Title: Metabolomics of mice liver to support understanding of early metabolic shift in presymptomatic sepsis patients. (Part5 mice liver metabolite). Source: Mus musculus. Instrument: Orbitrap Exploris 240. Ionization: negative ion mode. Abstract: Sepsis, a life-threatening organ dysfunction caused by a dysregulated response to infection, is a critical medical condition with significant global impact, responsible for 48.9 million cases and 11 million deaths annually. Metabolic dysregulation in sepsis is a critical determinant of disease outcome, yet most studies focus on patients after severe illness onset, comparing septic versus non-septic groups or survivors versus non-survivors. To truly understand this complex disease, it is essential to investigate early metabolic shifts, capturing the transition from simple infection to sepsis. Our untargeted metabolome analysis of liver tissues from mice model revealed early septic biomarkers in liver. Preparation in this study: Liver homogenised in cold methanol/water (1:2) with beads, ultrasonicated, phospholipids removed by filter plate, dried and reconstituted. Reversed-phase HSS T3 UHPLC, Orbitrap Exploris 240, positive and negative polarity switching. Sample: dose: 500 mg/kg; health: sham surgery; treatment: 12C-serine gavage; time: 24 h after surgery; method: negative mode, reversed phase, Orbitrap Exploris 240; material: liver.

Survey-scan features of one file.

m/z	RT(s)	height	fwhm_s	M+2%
393.076	364	5.1e4	3	-
287.016	364	5.0e4	3	-
350.021	364	1.7e5	3	-
339.992	364	1.4e5	3	-
365.097	364	9.9e4	3	-
407.144	364	8.9e4	3	-
375.969	364	8.2e4	3	-
351.029	364	6.4e4	3	-
428.045	364	5.5e4	3	-
341.989	364	5.1e4	3	-
903.495	364	5.1e4	3	-
448.137	364	5.1e4	3	-
715.419	365	2.4e5	3	-
473.187	365	6.5e4	4	-
627.262	365	5.4e4	3	-
423.037	366	2.1e5	3	-
671.370	366	1.8e5	3	-
865.984	366	1.5e5	3	-
334.144	366	1.4e5	3	-
316.188	366	1.4e5	3	-
413.008	366	1.3e5	3	-
320.129	366	1.2e5	3	-
138.907	366	1.1e5	84	-
378.040	366	9.1e4	3	-
346.102	366	8.1e4	3	-
402.980	366	7.5e4	3	-
171.012	366	7.4e4	8	-
888.987	366	7.4e4	3	-
380.183	366	6.1e4	2	-
430.181	366	5.7e4	3	-
416.164	366	5.1e4	5	-
523.970	366	4.7e4	3	-
359.194	366	4.6e4	3	-
136.910	366	3.1e5	84	-
708.384	366	2.0e5	3	-
318.149	366	1.6e5	3	-
414.186	366	1.5e5	3	-
302.172	366	1.4e5	3	-
366.167	366	6.1e4	4	-
387.189	366	6.0e4	3	-
432.143	366	5.9e4	3	-
357.251	367	1.7e5	3	-
356.018	367	1.1e5	2	-
330.204	367	9.8e4	3	-
437.053	367	7.0e4	3	-
599.316	368	1.8e5	3	-
320.162	368	1.4e5	3	-
315.117	368	1.1e5	5	-
366.016	368	9.5e4	3	-
385.993	368	9.1e4	5	-
674.343	368	8.7e4	3	-
304.134	368	5.6e4	3	-
156.103	368	5.4e4	5	-
636.343	368	3.1e5	3	-
396.021	368	3.0e5	3	-
358.198	368	2.1e5	3	-
703.379	368	1.7e5	3	-
375.121	368	1.7e5	3	-
508.191	368	1.3e5	3	-
277.086	368	1.2e5	3	-
398.018	368	9.4e4	3	-
408.178	368	8.2e4	3	-
201.125	368	7.2e4	4	-
361.053	368	7.0e4	3	-
463.260	368	6.9e4	3	-
346.162	368	6.7e4	3	-
590.209	368	5.7e4	3	-
434.154	368	5.7e4	3	-
457.193	368	5.0e4	2	-
247.130	368	4.8e4	4	-
260.104	369	2.2e5	3	-
274.120	369	1.8e5	3	-
491.291	369	1.3e5	3	-
472.278	369	1.2e5	3	-
350.172	369	9.7e4	3	-
237.101	369	4.6e4	5	-
348.005	370	2.8e5	3	-
300.193	370	2.8e5	6	-
349.013	370	2.4e5	3	-
319.052	370	1.5e5	3	-
329.081	370	1.4e5	3	-
343.149	370	1.3e5	3	-
355.028	370	1.2e5	3	-
364.188	370	1.1e5	3	-
297.143	370	1.1e5	3	-
338.984	370	9.0e4	3	-
271.070	370	8.8e4	3	-
431.288	370	8.2e4	4	-
530.356	370	6.7e4	3	-
398.187	370	5.9e4	3	-
370.084	370	5.6e4	3	-
485.224	370	5.3e4	3	-
286.177	370	5.1e4	5	-
361.138	370	5.0e4	3	-
417.000	370	4.7e4	3	-
364.049	370	3.2e5	6	30
385.257	370	2.3e5	3	-
366.215	370	1.9e5	3	-
288.157	370	1.5e5	6	-
324.133	370	1.4e5	3	-
